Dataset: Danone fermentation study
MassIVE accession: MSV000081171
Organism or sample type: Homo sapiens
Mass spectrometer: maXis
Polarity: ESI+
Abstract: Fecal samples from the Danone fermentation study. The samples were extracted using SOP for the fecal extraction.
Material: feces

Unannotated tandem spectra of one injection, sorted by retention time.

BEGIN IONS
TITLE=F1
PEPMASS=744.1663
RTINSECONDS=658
725.4998 100
725.8320 95
744.1658 68
726.1673 35
87.0431 26
742.4968 18
726.5064 14
117.0894 7
157.1043 6
438.2981 6
476.3627 6
496.8267 6
285.8210 6
741.5302 5
END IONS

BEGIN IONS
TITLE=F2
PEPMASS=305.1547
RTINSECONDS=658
305.1567 100
287.1375 5
213.0921 3
237.0368 3
303.1414 3
145.0861 3
201.0560 3
91.0523 3
303.3056 3
213.2339 2
235.0476 2
202.9975 2
205.1320 2
242.1404 2
END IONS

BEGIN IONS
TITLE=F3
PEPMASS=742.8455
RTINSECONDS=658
725.4954 100
742.8506 99
725.8329 90
726.1598 89
203.1322 29
739.6165 27
87.0441 26
157.1238 24
334.8183 24
480.0205 24
313.9032 24
740.6445 23
739.5757 22
739.8745 22
END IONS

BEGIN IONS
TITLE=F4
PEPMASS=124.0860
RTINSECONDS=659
124.0861 100
83.0519 1
END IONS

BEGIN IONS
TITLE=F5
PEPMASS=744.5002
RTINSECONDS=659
744.4949 100
725.8342 62
725.4958 52
726.1619 36
742.8410 22
742.5071 17
726.5037 10
203.1271 7
87.0427 6
735.5038 6
737.5038 6
724.8107 6
341.2012 4
309.2845 4
END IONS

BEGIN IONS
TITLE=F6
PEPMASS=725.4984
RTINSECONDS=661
725.4984 100
723.8487 6
117.0897 3
438.2888 2
305.8749 2
389.2515 2
467.3088 2
409.2661 2
679.4587 2
447.2954 2
496.3323 2
563.3742 2
99.0790 2
325.2220 2
END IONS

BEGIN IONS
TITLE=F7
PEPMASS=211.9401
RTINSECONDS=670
211.9365 100
105.0324 67
149.0586 55
188.9262 34
193.9312 30
170.9150 20
187.9238 17
143.9959 15
180.9069 15
84.9601 13
178.9991 12
190.9193 10
141.0710 10
205.9393 9
END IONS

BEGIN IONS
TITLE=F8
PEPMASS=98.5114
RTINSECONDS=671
87.0023 100
96.0089 82
97.0103 34
88.0040 18
95.0108 8
90.9454 7
96.1108 6
END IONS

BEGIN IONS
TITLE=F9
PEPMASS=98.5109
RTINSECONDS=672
87.0037 100
96.0074 51
77.9987 31
90.9461 15
80.9696 9
88.0042 8
97.0074 6
86.0055 5
89.0023 4
END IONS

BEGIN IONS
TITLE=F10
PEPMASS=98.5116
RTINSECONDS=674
87.0034 100
96.0091 88
90.9453 15
97.0081 12
88.0047 11
95.0138 6
77.9977 5
END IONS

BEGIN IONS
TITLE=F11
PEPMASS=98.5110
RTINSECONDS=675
96.0087 100
87.0035 73
97.0086 12
77.9995 12
88.0049 5
86.0032 5
END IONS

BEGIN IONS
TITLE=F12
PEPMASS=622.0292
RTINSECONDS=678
622.0291 100
475.9912 12
540.0018 11
247.9337 9
269.9348 7
270.9266 6
558.0172 6
291.9422 5
287.9450 5
579.7198 5
149.0668 4
437.0262 4
212.9189 4
494.0066 4
END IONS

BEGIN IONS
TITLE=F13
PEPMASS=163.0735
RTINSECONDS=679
163.0762 100
105.0328 77
106.0354 8
113.9669 7
161.0718 5
160.0024 5
106.0195 5
118.9385 4
157.9697 4
133.9537 4
144.9638 4
150.9737 4
131.9706 3
END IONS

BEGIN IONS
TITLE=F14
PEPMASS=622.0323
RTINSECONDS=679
622.0266 100
540.0124 10
290.9257 8
245.9385 8
413.9679 7
477.9939 6
558.0202 6
349.9680 6
420.7888 5
247.9342 5
285.9552 5
289.9412 4
455.9778 4
274.9322 4
END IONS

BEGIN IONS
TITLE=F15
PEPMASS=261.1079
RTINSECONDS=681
261.1083 100
237.9102 20
136.9303 16
213.9695 10
237.9579 9
214.9108 9
189.8847 8
214.9257 8
250.0501 8
190.9640 8
256.8914 7
254.9431 7
258.9149 7
118.9215 7
END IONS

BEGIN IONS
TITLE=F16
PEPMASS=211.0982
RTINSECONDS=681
149.0577 100
105.0338 27
150.0639 12
193.9273 9
170.9132 6
189.0830 6
133.0840 4
143.9945 4
158.9137 4
199.9277 4
END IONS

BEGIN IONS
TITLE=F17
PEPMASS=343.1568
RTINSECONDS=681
163.0759 100
105.0331 18
164.0770 12
287.8660 4
END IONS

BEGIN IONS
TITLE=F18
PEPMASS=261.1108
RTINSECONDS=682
261.1082 100
181.0315 11
242.9229 10
256.9102 8
129.0556 8
244.9573 8
228.0824 7
86.0942 7
213.8833 7
230.9945 6
105.0304 6
216.0284 6
254.9010 6
255.9050 6
END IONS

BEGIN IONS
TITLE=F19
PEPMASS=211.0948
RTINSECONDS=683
149.0601 100
105.0326 51
188.9229 9
150.0617 7
95.0485 7
197.0093 5
188.9891 5
193.9299 4
END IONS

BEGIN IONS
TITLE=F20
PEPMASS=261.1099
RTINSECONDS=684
261.1110 100
236.8819 16
95.0403 12
204.9155 11
198.9408 10
172.1165 9
242.9298 9
231.8923 7
122.0643 7
154.9407 7
236.9070 6
189.0049 6
220.9129 6
133.9682 5
END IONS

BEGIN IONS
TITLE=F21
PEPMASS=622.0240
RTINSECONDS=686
622.0291 100
540.0107 12
415.9904 6
394.9701 6
589.9476 5
455.9848 5
81.9464 5
278.9474 5
196.9687 5
87.0800 5
269.9338 5
410.0831 5
535.1619 5
564.9259 5
END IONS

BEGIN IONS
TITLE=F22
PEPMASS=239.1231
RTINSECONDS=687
163.0746 100
105.0329 49
188.9222 26
211.9413 15
233.9184 13
193.9303 11
229.9511 9
198.9089 8
170.9135 7
164.0749 6
187.9110 6
215.9244 6
117.0974 5
210.9169 5
END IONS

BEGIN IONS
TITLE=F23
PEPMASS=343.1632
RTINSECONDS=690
163.0751 100
105.0328 33
164.0773 13
END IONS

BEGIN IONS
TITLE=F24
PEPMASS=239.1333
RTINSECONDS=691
163.0745 100
105.0335 37
164.0762 18
188.9248 13
211.9449 11
117.0900 8
187.9187 6
216.9216 6
171.9176 6
106.0334 5
212.0090 5
160.9415 5
208.9639 5
195.0314 5
END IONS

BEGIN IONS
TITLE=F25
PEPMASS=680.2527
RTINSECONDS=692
365.1349 100
337.1044 51
366.1362 31
105.0337 23
338.1082 19
668.5773 11
615.4374 10
525.0391 9
509.6618 9
565.9087 9
623.7608 9
589.0060 8
628.1534 7
234.9064 7
END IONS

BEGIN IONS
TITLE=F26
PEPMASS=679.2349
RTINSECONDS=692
365.1367 100
337.1047 51
366.1347 18
338.1007 7
105.0316 6
477.7529 6
607.4357 5
641.6578 5
641.6237 5
655.9951 4
149.0595 4
400.0232 4
438.7371 4
623.8231 4
END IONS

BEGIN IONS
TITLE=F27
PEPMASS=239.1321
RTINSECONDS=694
163.0749 100
188.9269 48
105.0322 46
117.0885 18
164.0804 17
193.9294 14
170.9141 13
211.9418 11
133.9799 10
111.1130 9
79.0521 9
233.8975 9
199.0108 8
90.0579 8
END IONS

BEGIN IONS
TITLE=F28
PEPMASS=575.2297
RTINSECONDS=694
337.1030 100
365.1349 74
261.1090 51
338.1057 31
394.8396 19
263.1134 13
233.0776 13
511.2878 13
366.0788 12
366.1285 12
448.9285 11
180.0554 11
392.7274 11
425.2637 10
END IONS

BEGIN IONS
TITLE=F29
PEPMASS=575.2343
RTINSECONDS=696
337.1044 100
261.1117 73
365.1373 37
366.1386 26
476.7527 13
150.0725 13
234.0523 12
367.1510 12
233.0813 11
145.0481 11
473.7554 11
546.3392 11
321.9381 11
528.5819 10
END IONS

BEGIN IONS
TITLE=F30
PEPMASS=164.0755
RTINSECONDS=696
105.0307 100
164.0791 46
106.0374 24
95.0503 15
139.9799 12
147.0103 10
143.9989 10
124.0842 9
145.0170 8
127.0359 8
154.9399 8
132.0536 7
128.9389 6
141.0469 5
END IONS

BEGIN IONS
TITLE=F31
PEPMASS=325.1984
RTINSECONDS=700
325.1986 100
311.9518 13
314.8760 11
234.9561 11
289.7304 11
305.8961 10
292.0609 10
281.9583 9
175.0306 9
259.8924 8
303.1491 8
187.0305 8
233.1858 8
284.8636 8
END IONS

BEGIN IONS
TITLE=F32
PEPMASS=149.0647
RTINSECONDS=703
105.0326 100
106.0374 7
122.0201 4
END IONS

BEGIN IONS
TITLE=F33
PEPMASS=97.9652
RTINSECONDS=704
87.0048 100
96.0039 32
END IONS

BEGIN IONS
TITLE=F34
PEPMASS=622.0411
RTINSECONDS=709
337.1056 100
518.9522 78
81.0675 65
99.0462 64
451.4821 62
344.9807 60
509.7189 58
540.0078 58
455.9988 56
327.9587 55
506.9120 55
248.9245 51
175.9768 47
81.0320 45
END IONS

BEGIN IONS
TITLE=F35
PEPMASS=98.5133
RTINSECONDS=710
87.0027 100
86.0063 43
75.9433 39
77.9958 36
96.0093 30
80.9702 24
END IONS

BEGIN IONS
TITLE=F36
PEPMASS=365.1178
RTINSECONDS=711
334.9360 100
226.9910 97
317.8929 89
105.0452 82
239.0047 79
157.0827 74
105.0317 68
265.8933 66
244.1008 63
314.8732 63
288.3546 61
339.2192 61
325.7350 58
326.8661 58
END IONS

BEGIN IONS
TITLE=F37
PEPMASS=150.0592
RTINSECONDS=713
105.0324 100
106.0349 9
95.0479 8
110.0093 6
77.0366 5
104.9979 4
END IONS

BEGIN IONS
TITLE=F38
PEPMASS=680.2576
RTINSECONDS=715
365.1392 100
337.1031 93
366.1417 26
338.1121 18
582.6596 9
466.9635 9
593.4946 8
398.8047 8
469.7553 8
640.9858 7
108.0479 7
482.7523 7
621.8995 7
488.9443 7
END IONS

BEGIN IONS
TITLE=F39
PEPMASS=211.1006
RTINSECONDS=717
149.0596 100
105.0345 23
150.0634 15
179.0019 5
END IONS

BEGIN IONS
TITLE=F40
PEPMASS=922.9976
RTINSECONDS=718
789.9899 100
677.9818 51
565.9628 30
247.9334 26
321.9252 22
790.9869 20
453.9467 18
319.9330 15
545.9617 14
657.9829 14
431.9460 12
339.9391 11
655.9770 9
299.9285 9
END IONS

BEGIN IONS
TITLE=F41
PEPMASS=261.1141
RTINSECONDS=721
216.9778 100
228.9902 96
81.0686 89
162.9629 89
140.0687 79
141.0977 75
237.8994 75
242.0407 71
END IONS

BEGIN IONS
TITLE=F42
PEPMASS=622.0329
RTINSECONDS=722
622.0249 100
105.0324 14
289.9471 9
511.9669 8
149.0638 8
525.8079 8
413.9709 7
246.9210 7
522.9802 7
245.9363 7
393.9622 7
474.6819 7
540.5109 7
539.9929 6
END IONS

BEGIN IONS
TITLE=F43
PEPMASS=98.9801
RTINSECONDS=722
98.9833 100
87.0050 11
96.0089 9
90.9472 3
END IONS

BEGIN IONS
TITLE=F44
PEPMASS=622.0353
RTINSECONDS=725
622.0297 100
476.0002 11
485.3713 9
433.9743 8
163.0773 8
426.7482 8
329.9542 7
333.9468 7
234.9909 7
323.1502 7
502.8472 7
541.8444 7
149.0628 6
582.0350 6
END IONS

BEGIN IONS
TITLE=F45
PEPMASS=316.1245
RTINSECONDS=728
149.0593 100
105.0328 11
150.0612 11
END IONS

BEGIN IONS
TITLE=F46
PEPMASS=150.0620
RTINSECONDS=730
105.0329 100
150.0623 44
132.0020 14
105.0681 6
89.0573 5
106.0312 5
115.0013 5
131.9841 5
116.9647 4
END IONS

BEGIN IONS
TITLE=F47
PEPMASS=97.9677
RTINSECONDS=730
87.0029 100
97.9660 62
87.5095 56
95.0096 54
75.4930 35
END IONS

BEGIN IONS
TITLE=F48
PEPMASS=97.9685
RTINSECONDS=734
96.0063 100
95.0180 84
87.0032 82
95.0333 57
90.9471 44
88.0054 35
END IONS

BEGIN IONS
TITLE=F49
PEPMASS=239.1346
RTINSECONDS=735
163.0754 100
105.0337 59
164.0773 32
188.9209 15
121.1069 15
211.9377 14
193.9316 12
196.9706 10
131.9748 9
123.0427 9
171.9180 8
124.9356 7
185.9065 7
190.9115 7
END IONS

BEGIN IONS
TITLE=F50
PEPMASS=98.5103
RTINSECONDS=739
87.0023 100
96.0090 72
88.0061 11
86.0039 8
90.0081 8
77.9982 7
90.9442 7
END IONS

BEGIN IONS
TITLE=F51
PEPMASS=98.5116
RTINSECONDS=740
87.0035 100
96.0087 29
86.0055 10
90.9475 6
END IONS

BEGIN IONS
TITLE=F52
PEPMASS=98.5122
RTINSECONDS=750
87.0034 100
96.0090 67
90.9440 13
80.9715 12
END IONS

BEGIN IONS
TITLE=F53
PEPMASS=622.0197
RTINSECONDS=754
622.0276 100
393.9687 11
351.9580 10
310.3013 8
333.9534 8
243.9463 7
311.9644 7
503.2097 6
539.7984 6
288.9278 6
507.7340 6
371.0746 6
105.0252 5
337.1017 5
END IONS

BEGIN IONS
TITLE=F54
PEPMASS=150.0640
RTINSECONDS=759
105.0319 100
132.0018 21
131.9644 16
105.0070 11
104.0127 10
110.0080 10
88.1017 9
144.9823 9
128.0155 8
131.9316 8
106.0344 7
END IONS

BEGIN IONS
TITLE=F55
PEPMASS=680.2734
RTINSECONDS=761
365.1372 100
337.1030 73
338.1042 17
366.1386 15
580.8597 6
106.0376 6
451.0398 5
667.8066 5
628.4595 5
512.9835 5
520.7789 5
485.0600 4
336.9679 4
434.8272 4
END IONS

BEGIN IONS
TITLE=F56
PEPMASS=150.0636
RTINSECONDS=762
105.0329 100
150.0620 50
95.0490 15
77.0355 9
89.0577 7
105.0065 6
126.9683 5
END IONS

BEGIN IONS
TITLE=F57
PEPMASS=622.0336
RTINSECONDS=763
622.0261 100
477.9906 15
337.0984 14
267.9419 13
539.9603 10
540.0017 10
229.9084 9
349.9638 9
413.9756 9
393.9699 9
311.9413 8
295.0698 7
541.0090 7
572.2905 7
END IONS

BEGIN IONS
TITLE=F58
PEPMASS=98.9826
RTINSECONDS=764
98.9831 100
87.0024 31
96.0079 18
90.9445 4
END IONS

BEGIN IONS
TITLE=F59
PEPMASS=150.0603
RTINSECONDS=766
150.0616 100
105.0338 89
106.0372 18
107.0895 12
110.9747 11
126.9709 7
132.0032 7
128.0137 7
131.9263 6
END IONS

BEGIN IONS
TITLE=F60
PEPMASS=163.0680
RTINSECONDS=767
105.0323 100
150.9963 12
84.9583 10
146.0598 8
128.0343 6
END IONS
